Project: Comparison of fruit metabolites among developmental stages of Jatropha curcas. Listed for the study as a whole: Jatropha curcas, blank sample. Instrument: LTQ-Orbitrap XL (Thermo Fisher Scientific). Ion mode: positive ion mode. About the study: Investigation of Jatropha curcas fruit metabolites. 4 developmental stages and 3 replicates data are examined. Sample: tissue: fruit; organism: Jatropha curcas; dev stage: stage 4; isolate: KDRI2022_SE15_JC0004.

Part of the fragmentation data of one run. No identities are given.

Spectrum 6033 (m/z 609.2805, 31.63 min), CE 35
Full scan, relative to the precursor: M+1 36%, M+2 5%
'174.1626' '3' / '195.0540' '19' / '196.1501' '6' / '236.1868' '8' / '365.2224' '7' / '366.2275' '14' / '368.1905' '8' / '369.1810' '10' / '397.2372' '61' / '398.2114' '100' / '435.2126' '3' / '436.2234' '12' / '437.2899' '12' / '448.2531' '73' / '449.2175' '97' / '577.3608' '9' / '578.2980' '34' / '592.2526' '3'

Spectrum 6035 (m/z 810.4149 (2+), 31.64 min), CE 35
'665.8806' '10' / '666.5686' '10' / '679.7664' '52' / '680.5302' '52' / '722.5972' '22' / '727.7738' '7' / '736.2991' '98' / '737.0972' '100' / '788.0511' '27' / '793.0432' '7' / '801.9566' '22' / '994.3686' '8' / '1065.3711' '13' / '1066.3800' '8' / '1164.3965' '30' / '1165.4559' '20' / '1221.4320' '11' / '1222.4260' '9'

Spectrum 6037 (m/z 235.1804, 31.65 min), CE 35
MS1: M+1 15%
'86.0545' '100' / '87.0577' '5'

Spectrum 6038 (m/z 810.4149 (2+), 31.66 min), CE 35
'666.0453' '11' / '680.0590' '48' / '681.1131' '11' / '722.6633' '13' / '736.5568' '100' / '737.6437' '22' / '787.8133' '6' / '788.5583' '11' / '793.5220' '6' / '801.7512' '28' / '802.4627' '8' / '994.3647' '4' / '1065.3779' '7' / '1164.4584' '19' / '1165.4573' '10' / '1166.4741' '4' / '1221.3875' '6' / '1222.5006' '6'

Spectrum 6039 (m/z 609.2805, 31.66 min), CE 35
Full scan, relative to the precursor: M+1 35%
'195.1058' '15' / '196.0517' '6' / '236.1009' '7' / '237.2140' '5' / '365.2567' '11' / '366.2386' '13' / '368.2800' '8' / '369.2971' '10' / '397.2258' '60' / '398.2204' '97' / '435.4238' '4' / '436.2621' '8' / '437.2047' '15' / '448.1985' '69' / '449.1913' '100' / '577.2656' '4' / '578.2833' '40' / '592.2594' '5'

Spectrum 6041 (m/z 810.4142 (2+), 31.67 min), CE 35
'665.8199' '14' / '666.5732' '13' / '679.9020' '55' / '680.5068' '45' / '722.6807' '23' / '736.3594' '100' / '737.0428' '94' / '738.0406' '7' / '788.0605' '24' / '793.4875' '11' / '801.8547' '30' / '994.3774' '8' / '1065.4740' '13' / '1066.4088' '7' / '1164.4354' '32' / '1165.5371' '20' / '1221.4388' '14' / '1222.4596' '8'

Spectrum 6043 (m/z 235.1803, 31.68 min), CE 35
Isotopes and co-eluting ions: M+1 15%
'86.0266' '100' / '87.0470' '6'

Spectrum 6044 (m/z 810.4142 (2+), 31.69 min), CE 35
'665.8742' '7' / '666.5280' '7' / '679.7773' '22' / '680.4595' '30' / '722.5832' '12' / '736.5676' '100' / '737.4887' '20' / '787.7028' '7' / '788.4770' '10' / '793.5405' '5' / '801.9166' '39' / '1065.3895' '8' / '1066.5439' '4' / '1164.5144' '19' / '1165.5126' '10' / '1166.4775' '4' / '1221.4602' '6' / '1222.4790' '6'

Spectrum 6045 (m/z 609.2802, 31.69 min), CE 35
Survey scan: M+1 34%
'195.0748' '17' / '196.0784' '6' / '236.1441' '7' / '237.2264' '3' / '365.2296' '7' / '366.2282' '12' / '368.2212' '8' / '369.2814' '8' / '397.2031' '59' / '398.2778' '92' / '435.2424' '3' / '436.1391' '11' / '437.1182' '10' / '448.2026' '65' / '449.2376' '100' / '578.1343' '39' / '592.2579' '4' / '593.3743' '3'

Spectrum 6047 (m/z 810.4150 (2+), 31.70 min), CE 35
'666.0530' '19' / '680.0466' '79' / '681.0528' '14' / '722.3525' '11' / '723.0640' '11' / '736.3726' '100' / '737.0579' '80' / '787.7953' '15' / '788.6223' '13' / '793.5639' '11' / '802.0036' '17' / '1065.4495' '13' / '1066.4712' '7' / '1164.4609' '28' / '1165.5200' '19' / '1166.4875' '7' / '1221.4902' '11' / '1222.6215' '10'

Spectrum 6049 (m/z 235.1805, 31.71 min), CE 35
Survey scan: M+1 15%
'86.0677' '100' / '87.0574' '7'

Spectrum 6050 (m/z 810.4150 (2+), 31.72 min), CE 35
'666.1093' '11' / '680.0296' '51' / '681.0503' '11' / '722.5997' '10' / '736.5551' '100' / '737.5096' '22' / '787.8134' '8' / '788.5429' '11' / '801.7936' '25' / '802.5153' '5' / '994.4404' '5' / '1065.3898' '7' / '1066.4403' '5' / '1164.4622' '18' / '1165.4736' '12' / '1166.5488' '6' / '1221.4052' '7' / '1222.5509' '5'

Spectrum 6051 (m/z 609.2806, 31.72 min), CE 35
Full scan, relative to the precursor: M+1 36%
'195.0602' '15' / '196.0690' '5' / '236.1205' '8' / '237.1935' '4' / '365.2305' '7' / '366.1791' '11' / '368.3253' '8' / '369.2547' '8' / '397.2402' '50' / '398.2736' '100' / '435.2938' '5' / '436.2130' '10' / '437.1696' '13' / '448.2146' '57' / '449.2172' '96' / '578.3192' '32' / '592.3384' '5' / '593.3472' '5'

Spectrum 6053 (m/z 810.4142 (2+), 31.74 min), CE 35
'666.0071' '23' / '680.0615' '86' / '681.0503' '14' / '722.6503' '18' / '727.6992' '7' / '736.3745' '100' / '737.1108' '89' / '788.0457' '23' / '793.3262' '8' / '801.9260' '19' / '994.4368' '8' / '1065.3850' '13' / '1066.3904' '7' / '1164.3923' '33' / '1165.4875' '19' / '1166.4431' '7' / '1221.4330' '11' / '1222.5383' '10'

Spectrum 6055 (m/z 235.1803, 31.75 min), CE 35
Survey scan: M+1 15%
'86.0617' '100' / '87.0243' '7'

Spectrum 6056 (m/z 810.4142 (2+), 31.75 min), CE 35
'665.7814' '9' / '666.4991' '13' / '679.8043' '44' / '680.4937' '55' / '722.6295' '19' / '736.3471' '100' / '737.0678' '97' / '738.0206' '9' / '788.2222' '28' / '793.6550' '12' / '801.3645' '11' / '802.0312' '48' / '994.3953' '8' / '1065.4746' '17' / '1164.4167' '30' / '1165.4651' '23' / '1221.4933' '11' / '1222.5228' '10'

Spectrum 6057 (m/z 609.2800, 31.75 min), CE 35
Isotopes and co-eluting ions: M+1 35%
'195.0584' '18' / '196.1930' '4' / '236.1472' '8' / '237.1348' '4' / '365.2207' '9' / '366.2183' '14' / '368.1724' '8' / '369.1994' '9' / '397.1918' '58' / '398.2193' '100' / '436.3973' '13' / '437.2974' '10' / '448.1819' '65' / '449.1897' '96' / '577.5218' '9' / '578.2844' '32' / '592.2134' '5' / '593.1612' '4'

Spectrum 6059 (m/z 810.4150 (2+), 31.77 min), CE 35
'666.1163' '22' / '679.8275' '43' / '680.4957' '45' / '722.5900' '18' / '736.3865' '100' / '737.0439' '78' / '737.9197' '7' / '787.7601' '14' / '788.5461' '12' / '793.1207' '10' / '793.9725' '6' / '801.7538' '23' / '1065.4065' '14' / '1066.4985' '8' / '1164.5068' '31' / '1165.5470' '19' / '1221.4901' '12' / '1222.4952' '7'

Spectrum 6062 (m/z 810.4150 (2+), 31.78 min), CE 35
'666.0630' '27' / '679.8027' '41' / '680.5970' '48' / '722.6252' '22' / '736.2947' '92' / '737.0235' '100' / '737.9977' '14' / '788.0565' '31' / '789.0802' '6' / '793.6920' '10' / '801.8788' '55' / '1065.4945' '12' / '1066.4539' '7' / '1164.4358' '37' / '1165.4960' '21' / '1166.4244' '7' / '1221.4301' '12' / '1222.4291' '11'

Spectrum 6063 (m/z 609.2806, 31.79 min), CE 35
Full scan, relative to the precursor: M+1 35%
'195.0773' '14' / '196.1807' '5' / '236.1664' '6' / '237.2140' '4' / '365.2614' '9' / '366.2394' '13' / '368.2058' '6' / '369.2243' '10' / '397.2148' '47' / '398.2062' '100' / '435.2083' '3' / '436.1833' '9' / '437.2169' '13' / '448.2081' '52' / '449.1956' '93' / '578.2026' '39' / '592.2693' '5' / '593.2368' '5'

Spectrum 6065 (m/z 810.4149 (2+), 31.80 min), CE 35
'666.0555' '12' / '680.0143' '48' / '681.0369' '11' / '722.4140' '9' / '723.1337' '7' / '728.0843' '5' / '736.5385' '100' / '737.5037' '21' / '787.7472' '7' / '788.3755' '8' / '789.0319' '4' / '793.0703' '6' / '794.0167' '5' / '801.7495' '13' / '1065.4165' '9' / '1164.4258' '19' / '1165.4697' '13' / '1221.4340' '7'

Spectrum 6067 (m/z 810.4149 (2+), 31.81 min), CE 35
'666.1307' '22' / '679.7651' '42' / '680.5898' '52' / '722.4045' '12' / '723.0579' '12' / '736.3397' '99' / '737.1315' '100' / '787.7770' '12' / '788.6377' '19' / '793.2571' '9' / '801.4302' '9' / '802.0556' '46' / '1065.4070' '12' / '1066.4175' '7' / '1164.3842' '28' / '1165.4973' '19' / '1221.5215' '12' / '1222.5372' '9'

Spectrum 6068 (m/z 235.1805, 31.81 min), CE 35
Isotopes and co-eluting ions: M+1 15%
'86.0576' '100' / '87.0782' '5'

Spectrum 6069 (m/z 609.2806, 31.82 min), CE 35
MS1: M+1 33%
'195.0082' '16' / '196.1489' '7' / '236.1415' '7' / '237.2075' '4' / '349.2701' '3' / '365.2300' '8' / '366.3256' '15' / '368.3152' '6' / '369.2888' '9' / '397.2456' '57' / '398.2418' '100' / '436.1696' '8' / '437.2090' '13' / '448.2216' '55' / '449.2067' '94' / '577.3374' '5' / '578.3237' '39' / '592.2187' '4'

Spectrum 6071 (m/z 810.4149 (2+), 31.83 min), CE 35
'665.8124' '6' / '666.5613' '8' / '679.7829' '30' / '680.5063' '27' / '722.6122' '13' / '735.9558' '4' / '736.5960' '100' / '737.5061' '17' / '788.0563' '16' / '793.5276' '6' / '801.7659' '16' / '994.4175' '5' / '1065.4119' '10' / '1066.5012' '4' / '1164.4628' '19' / '1165.4729' '9' / '1221.4971' '8' / '1222.6066' '4'

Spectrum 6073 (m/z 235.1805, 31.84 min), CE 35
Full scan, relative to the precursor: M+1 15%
'86.0623' '100' / '87.0394' '5'

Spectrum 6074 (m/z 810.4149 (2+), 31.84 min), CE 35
'666.0828' '21' / '680.0534' '71' / '681.0524' '21' / '722.6333' '17' / '736.3203' '83' / '737.0043' '100' / '738.1238' '8' / '787.8199' '13' / '788.5373' '17' / '801.7386' '39' / '802.5906' '13' / '994.3947' '7' / '1065.4272' '13' / '1066.4810' '8' / '1164.4727' '32' / '1165.4834' '17' / '1221.4436' '11' / '1222.4734' '9'

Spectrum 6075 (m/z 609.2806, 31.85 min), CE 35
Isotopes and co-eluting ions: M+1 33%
'195.0762' '19' / '196.0701' '6' / '236.1132' '8' / '237.2437' '4' / '365.2788' '8' / '366.1810' '14' / '368.2086' '8' / '369.2635' '9' / '397.2178' '66' / '398.2181' '94' / '435.2858' '5' / '436.2205' '11' / '437.2028' '13' / '448.1695' '62' / '449.2153' '100' / '577.1439' '4' / '578.2592' '40' / '592.1628' '5'

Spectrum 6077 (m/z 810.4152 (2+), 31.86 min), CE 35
'666.0667' '13' / '680.0287' '45' / '681.0241' '8' / '722.5361' '9' / '723.4658' '4' / '736.5670' '100' / '737.5621' '13' / '788.0799' '15' / '793.0895' '5' / '801.6843' '9' / '994.3789' '4' / '1065.4219' '7' / '1066.4136' '4' / '1164.4629' '18' / '1165.4562' '11' / '1166.4556' '4' / '1221.4979' '7' / '1222.4948' '4'

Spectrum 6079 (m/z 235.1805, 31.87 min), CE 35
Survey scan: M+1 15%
'86.0462' '100' / '87.0690' '6'

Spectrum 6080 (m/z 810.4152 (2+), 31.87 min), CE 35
'666.0457' '14' / '679.7508' '25' / '680.5196' '30' / '722.3769' '7' / '723.1275' '9' / '736.5411' '100' / '737.5715' '24' / '787.8593' '11' / '788.5557' '8' / '793.5514' '6' / '801.9841' '27' / '1065.4531' '7' / '1066.4253' '4' / '1164.3779' '19' / '1165.4711' '11' / '1166.4669' '5' / '1221.5253' '9' / '1222.4702' '4'

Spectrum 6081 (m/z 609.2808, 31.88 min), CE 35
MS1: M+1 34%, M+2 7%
'195.0649' '16' / '196.1708' '7' / '236.0659' '6' / '237.1860' '4' / '365.2481' '7' / '366.2247' '13' / '368.2486' '10' / '369.2379' '9' / '397.2413' '60' / '398.2697' '100' / '435.3392' '4' / '436.1834' '8' / '437.2546' '12' / '448.2747' '73' / '449.2277' '99' / '577.2933' '6' / '578.2673' '38' / '593.3885' '4'

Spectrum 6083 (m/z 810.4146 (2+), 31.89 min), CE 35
'666.0898' '11' / '680.0285' '40' / '681.0550' '12' / '722.6133' '11' / '728.1287' '4' / '736.5499' '100' / '737.5327' '19' / '787.8595' '8' / '788.7264' '7' / '793.3044' '5' / '801.7923' '13' / '994.4304' '4' / '1065.4399' '7' / '1164.4739' '14' / '1165.4751' '11' / '1166.5078' '4' / '1221.4833' '8' / '1222.6147' '5'

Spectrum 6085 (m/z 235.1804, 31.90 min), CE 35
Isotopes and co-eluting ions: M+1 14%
'86.0354' '100' / '87.1285' '6'

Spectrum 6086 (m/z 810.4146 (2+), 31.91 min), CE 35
'666.0739' '13' / '680.0312' '53' / '681.0091' '10' / '722.6280' '17' / '736.5823' '100' / '737.6627' '19' / '788.1277' '17' / '793.9024' '4' / '801.7548' '28' / '802.5464' '7' / '994.4404' '4' / '1065.4415' '8' / '1066.4460' '4' / '1164.3979' '20' / '1165.4537' '11' / '1166.4216' '6' / '1221.4150' '7' / '1222.4619' '6'

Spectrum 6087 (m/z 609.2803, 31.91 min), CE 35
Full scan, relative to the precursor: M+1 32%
'195.0905' '17' / '196.1257' '6' / '236.1222' '7' / '237.2477' '3' / '365.2249' '7' / '366.1923' '13' / '368.2772' '8' / '369.2954' '9' / '397.2259' '57' / '398.2152' '100' / '435.2256' '4' / '436.4211' '13' / '437.3148' '13' / '448.1614' '66' / '449.2020' '95' / '577.2541' '7' / '578.2786' '32' / '592.5769' '5'

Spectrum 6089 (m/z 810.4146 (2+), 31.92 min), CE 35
'666.0645' '20' / '679.8580' '53' / '680.5262' '41' / '722.5984' '19' / '736.3564' '86' / '736.9749' '100' / '738.0767' '6' / '787.9417' '20' / '793.5466' '10' / '801.4199' '8' / '802.0757' '19' / '994.4158' '7' / '1065.4783' '12' / '1066.3574' '8' / '1164.3879' '31' / '1165.4607' '21' / '1166.5226' '7' / '1221.4585' '9'

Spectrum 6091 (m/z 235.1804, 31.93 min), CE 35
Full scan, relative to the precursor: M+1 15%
'86.0568' '100' / '87.1545' '6'

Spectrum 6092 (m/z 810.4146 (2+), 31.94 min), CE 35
'666.0607' '12' / '679.7824' '30' / '680.5703' '31' / '722.6279' '12' / '736.5447' '100' / '737.5340' '23' / '787.8219' '9' / '788.4666' '9' / '793.1546' '6' / '801.9135' '28' / '994.4327' '5' / '1065.4250' '8' / '1066.4309' '4' / '1164.4495' '20' / '1165.5131' '11' / '1166.4443' '5' / '1221.4098' '8' / '1222.5371' '5'

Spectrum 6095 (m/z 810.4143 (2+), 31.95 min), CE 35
'666.0334' '21' / '680.0211' '78' / '681.0362' '18' / '722.6309' '22' / '736.3930' '100' / '737.0494' '83' / '788.0654' '26' / '788.9988' '7' / '793.1922' '9' / '794.0174' '8' / '801.6961' '22' / '994.4363' '7' / '1065.4915' '13' / '1066.4418' '7' / '1164.4797' '32' / '1165.4672' '20' / '1221.4609' '10' / '1222.5510' '9'

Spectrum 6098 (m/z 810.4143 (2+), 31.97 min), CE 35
'666.0781' '11' / '679.7808' '24' / '680.5938' '29' / '722.6493' '12' / '736.5402' '100' / '737.5530' '21' / '787.7314' '7' / '788.5355' '9' / '793.5943' '6' / '801.7027' '25' / '802.5038' '7' / '1065.3768' '8' / '1066.4397' '4' / '1164.4220' '19' / '1165.5005' '11' / '1166.4432' '4' / '1221.4445' '7' / '1222.5203' '5'

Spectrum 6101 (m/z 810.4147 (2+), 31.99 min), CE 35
'665.8633' '10' / '666.6898' '6' / '679.8083' '33' / '680.5079' '29' / '722.5587' '12' / '736.5345' '100' / '737.5381' '20' / '787.7280' '9' / '788.4295' '8' / '793.1180' '6' / '801.7692' '19' / '994.3677' '5' / '1065.4194' '9' / '1164.3655' '20' / '1165.5137' '13' / '1166.4550' '5' / '1221.4409' '9' / '1222.5192' '6'

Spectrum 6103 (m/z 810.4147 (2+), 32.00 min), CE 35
'666.0704' '17' / '679.8945' '47' / '680.5348' '40' / '681.5118' '7' / '722.6009' '18' / '736.3589' '96' / '737.1472' '100' / '787.8889' '16' / '788.5552' '13' / '793.8892' '10' / '801.4005' '7' / '802.0242' '37' / '1065.4216' '10' / '1066.4633' '7' / '1164.3982' '31' / '1165.5106' '19' / '1221.5277' '11' / '1222.5107' '9'

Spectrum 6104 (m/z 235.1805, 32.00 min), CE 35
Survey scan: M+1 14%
'86.0261' '100' / '87.0512' '6'

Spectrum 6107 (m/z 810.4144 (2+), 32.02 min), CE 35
'665.8310' '10' / '666.5823' '12' / '680.1782' '80' / '681.4725' '8' / '722.3832' '12' / '723.0935' '15' / '727.7352' '8' / '736.3526' '100' / '737.0404' '79' / '738.0178' '11' / '788.1078' '26' / '793.1387' '13' / '801.9142' '24' / '1065.4674' '11' / '1164.4565' '32' / '1165.4910' '16' / '1221.4329' '9' / '1222.4995' '9'

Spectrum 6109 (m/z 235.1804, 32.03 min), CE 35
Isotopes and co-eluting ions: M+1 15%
'86.0510' '100' / '87.1420' '6'

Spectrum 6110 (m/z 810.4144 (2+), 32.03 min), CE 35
'666.0722' '12' / '679.8088' '28' / '680.5420' '29' / '722.6404' '11' / '723.5017' '4' / '736.5701' '100' / '737.5260' '21' / '787.7692' '9' / '788.5527' '10' / '801.3713' '6' / '802.0450' '23' / '994.4978' '5' / '1065.3971' '9' / '1066.4949' '4' / '1164.4449' '20' / '1165.5056' '12' / '1221.4468' '8' / '1222.5519' '5'

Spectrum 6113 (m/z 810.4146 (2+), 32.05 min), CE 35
'666.1289' '14' / '679.7867' '25' / '680.5862' '31' / '722.5650' '13' / '728.0556' '4' / '736.5376' '100' / '737.5003' '21' / '788.0402' '16' / '789.0543' '4' / '793.2429' '7' / '801.9695' '14' / '994.4771' '4' / '1065.3586' '8' / '1066.5012' '5' / '1164.4362' '20' / '1165.5261' '12' / '1221.4358' '8' / '1222.5811' '7'

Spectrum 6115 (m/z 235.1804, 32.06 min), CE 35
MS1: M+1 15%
'86.0233' '100' / '87.0597' '6'

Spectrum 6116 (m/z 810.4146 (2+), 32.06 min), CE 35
'666.0351' '22' / '680.0562' '79' / '680.8863' '13' / '722.6190' '22' / '736.3325' '100' / '737.0923' '84' / '738.0804' '11' / '787.8297' '17' / '788.5981' '15' / '793.0352' '9' / '801.7230' '44' / '802.4866' '14' / '994.3633' '8' / '1065.3914' '14' / '1164.4729' '30' / '1165.4531' '18' / '1221.4225' '13' / '1222.4662' '10'

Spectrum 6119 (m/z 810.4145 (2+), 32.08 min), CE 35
'665.8200' '18' / '666.6000' '14' / '680.0512' '89' / '681.0955' '19' / '722.5452' '21' / '736.2744' '100' / '736.9115' '77' / '737.5872' '31' / '787.8582' '17' / '788.5259' '11' / '793.3931' '8' / '801.7083' '25' / '1065.4526' '14' / '1066.4353' '8' / '1164.3921' '35' / '1165.4431' '20' / '1221.4366' '13' / '1222.4802' '10'

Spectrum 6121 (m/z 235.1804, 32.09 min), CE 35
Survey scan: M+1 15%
'86.0572' '100' / '87.0549' '6'

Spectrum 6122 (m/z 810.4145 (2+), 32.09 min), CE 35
'666.0978' '22' / '679.7717' '46' / '680.5632' '59' / '722.5938' '23' / '736.2964' '100' / '736.9101' '79' / '737.5975' '33' / '788.0502' '25' / '793.5786' '10' / '801.3390' '8' / '802.0990' '48' / '1065.3552' '15' / '1066.4205' '10' / '1164.4167' '29' / '1165.4580' '22' / '1166.4366' '8' / '1221.4203' '14' / '1222.4470' '10'

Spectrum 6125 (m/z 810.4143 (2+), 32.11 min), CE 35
'665.8572' '9' / '666.4620' '11' / '679.6784' '13' / '680.3892' '73' / '722.6892' '18' / '736.4483' '100' / '737.1203' '62' / '737.9633' '5' / '788.0667' '20' / '788.9389' '7' / '793.5989' '7' / '801.7620' '19' / '1065.4275' '11' / '1164.4490' '23' / '1165.4574' '17' / '1166.4347' '6' / '1221.5076' '11' / '1222.5305' '6'

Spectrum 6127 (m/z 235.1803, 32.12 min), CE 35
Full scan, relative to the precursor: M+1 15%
'86.0440' '100' / '87.0813' '6'

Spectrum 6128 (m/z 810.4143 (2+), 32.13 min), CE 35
'666.0510' '11' / '680.0789' '47' / '681.0211' '11' / '722.6182' '13' / '736.5729' '100' / '737.5035' '22' / '788.0884' '16' / '789.0226' '5' / '793.1693' '5' / '801.8038' '28' / '802.5223' '7' / '1065.3724' '8' / '1066.4851' '5' / '1164.4177' '17' / '1165.5137' '11' / '1166.4434' '4' / '1221.4000' '8' / '1222.4468' '6'

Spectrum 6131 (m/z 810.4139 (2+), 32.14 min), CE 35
'666.0587' '11' / '667.0034' '4' / '679.7495' '24' / '680.5795' '31' / '722.6037' '10' / '736.5120' '100' / '737.5278' '21' / '787.9197' '12' / '788.5822' '6' / '793.0648' '5' / '794.0116' '4' / '801.7005' '11' / '1065.3241' '7' / '1066.4211' '4' / '1164.4677' '18' / '1165.4800' '11' / '1221.4751' '6' / '1222.5776' '6'

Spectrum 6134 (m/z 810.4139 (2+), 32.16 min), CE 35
'666.0649' '18' / '680.0603' '72' / '680.9986' '15' / '722.3823' '13' / '722.9889' '8' / '736.3185' '87' / '737.0091' '100' / '738.0092' '11' / '787.8703' '16' / '788.6100' '15' / '801.9318' '55' / '994.3880' '8' / '1065.4265' '13' / '1066.4351' '8' / '1164.4468' '31' / '1165.5100' '20' / '1221.4684' '11' / '1222.5214' '7'

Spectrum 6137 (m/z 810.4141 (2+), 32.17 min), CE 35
'665.8177' '6' / '666.4820' '7' / '680.0502' '44' / '681.0643' '10' / '722.6304' '14' / '736.5880' '100' / '737.5340' '15' / '787.8397' '10' / '788.6036' '8' / '793.1151' '7' / '801.7448' '13' / '1065.4731' '7' / '1066.4736' '5' / '1164.4343' '19' / '1165.4673' '13' / '1166.4761' '5' / '1221.4254' '9' / '1222.5212' '5'

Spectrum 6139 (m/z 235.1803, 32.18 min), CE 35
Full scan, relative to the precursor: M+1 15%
'86.0678' '100' / '87.1693' '7'

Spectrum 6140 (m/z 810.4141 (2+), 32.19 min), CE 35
'666.0221' '11' / '680.0669' '47' / '680.9935' '11' / '722.6525' '14' / '736.5855' '100' / '737.5755' '24' / '787.7881' '9' / '788.5286' '9' / '793.2867' '5' / '801.7697' '26' / '802.5139' '7' / '994.4743' '3' / '1065.4447' '8' / '1066.4298' '4' / '1164.4470' '16' / '1165.4631' '12' / '1221.4851' '7' / '1222.5100' '5'

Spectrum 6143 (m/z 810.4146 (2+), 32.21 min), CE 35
'665.8334' '9' / '666.4966' '6' / '679.8513' '35' / '680.6248' '29' / '722.6508' '14' / '736.5347' '100' / '737.5871' '21' / '788.0436' '16' / '793.1849' '6' / '801.9887' '12' / '994.3858' '4' / '1065.4102' '9' / '1066.4268' '6' / '1164.4214' '20' / '1165.4585' '11' / '1166.5167' '5' / '1221.4463' '7' / '1222.4424' '6'

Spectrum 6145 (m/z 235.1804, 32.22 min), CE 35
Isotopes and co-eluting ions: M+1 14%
'86.0624' '100' / '87.0527' '5'

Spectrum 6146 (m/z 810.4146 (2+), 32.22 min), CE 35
'666.1589' '18' / '680.1017' '86' / '681.1469' '17' / '722.4526' '14' / '723.1996' '13' / '736.3103' '99' / '737.0141' '100' / '738.0850' '10' / '787.8428' '21' / '788.5606' '16' / '793.1497' '7' / '802.0534' '51' / '994.4414' '8' / '1065.4253' '16' / '1164.4375' '33' / '1165.4865' '19' / '1221.5447' '13' / '1222.4977' '9'

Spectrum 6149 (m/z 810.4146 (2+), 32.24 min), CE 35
'666.0950' '25' / '667.0428' '7' / '679.7912' '51' / '680.5051' '52' / '722.3229' '12' / '723.0971' '11' / '736.2993' '100' / '736.9212' '78' / '737.5864' '27' / '788.0724' '29' / '793.1024' '10' / '801.7359' '24' / '1065.4070' '14' / '1066.4360' '7' / '1164.4576' '33' / '1165.5459' '22' / '1221.4236' '13' / '1222.4780' '11'

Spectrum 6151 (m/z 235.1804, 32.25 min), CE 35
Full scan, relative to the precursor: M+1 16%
'86.0695' '100' / '87.0670' '6'

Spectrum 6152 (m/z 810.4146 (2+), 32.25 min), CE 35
'665.9113' '11' / '666.5196' '11' / '679.8454' '40' / '680.5038' '45' / '722.3749' '11' / '723.1129' '13' / '736.4147' '97' / '737.1336' '100' / '788.1052' '24' / '793.2255' '9' / '802.0004' '41' / '994.4249' '7' / '1065.4255' '14' / '1164.4354' '30' / '1165.4512' '18' / '1166.5459' '7' / '1221.5300' '12' / '1222.5616' '8'

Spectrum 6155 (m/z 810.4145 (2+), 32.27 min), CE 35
'666.0638' '13' / '667.0919' '4' / '680.0134' '48' / '681.0004' '10' / '722.5845' '14' / '736.5849' '100' / '737.4955' '21' / '788.0833' '14' / '793.6589' '5' / '801.8881' '15' / '994.3604' '3' / '1065.4828' '9' / '1066.4825' '4' / '1164.4363' '18' / '1165.4277' '11' / '1166.5060' '4' / '1221.4680' '6' / '1222.4764' '4'

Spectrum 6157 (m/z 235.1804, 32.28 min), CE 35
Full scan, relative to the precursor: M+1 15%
'86.0567' '100' / '87.1083' '5'

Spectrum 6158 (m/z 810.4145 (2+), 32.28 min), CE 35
'666.0884' '17' / '680.0473' '75' / '681.0428' '16' / '722.3199' '11' / '722.9755' '11' / '736.3455' '75' / '737.0015' '100' / '738.1631' '8' / '788.0367' '23' / '793.5369' '8' / '801.7488' '44' / '802.5690' '9' / '1065.4006' '11' / '1164.4561' '28' / '1165.4286' '16' / '1166.3677' '8' / '1221.4424' '9' / '1222.5487' '7'

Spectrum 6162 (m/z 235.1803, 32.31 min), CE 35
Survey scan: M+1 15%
'86.0696' '100' / '87.0543' '5'

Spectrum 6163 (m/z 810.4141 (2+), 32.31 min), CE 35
'666.1155' '10' / '679.8065' '25' / '680.4072' '19' / '681.1965' '9' / '722.6757' '11' / '736.6159' '100' / '737.6243' '16' / '788.0922' '14' / '793.0889' '4' / '801.8049' '23' / '802.5314' '7' / '994.4329' '4' / '1065.4175' '7' / '1066.4926' '5' / '1164.4919' '17' / '1165.4792' '11' / '1221.5247' '6' / '1222.5374' '5'

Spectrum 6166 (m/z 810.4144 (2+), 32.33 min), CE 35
'665.8315' '7' / '666.5573' '6' / '679.7919' '26' / '680.5180' '32' / '722.3278' '6' / '723.1019' '6' / '736.5853' '100' / '737.6403' '15' / '788.0624' '18' / '793.2726' '5' / '801.7814' '16' / '994.3065' '4' / '1065.4507' '7' / '1066.4431' '5' / '1164.3899' '17' / '1165.4685' '13' / '1221.5282' '7' / '1222.5007' '5'

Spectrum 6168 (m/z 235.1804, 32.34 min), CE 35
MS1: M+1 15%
'86.0364' '100' / '87.0928' '6'
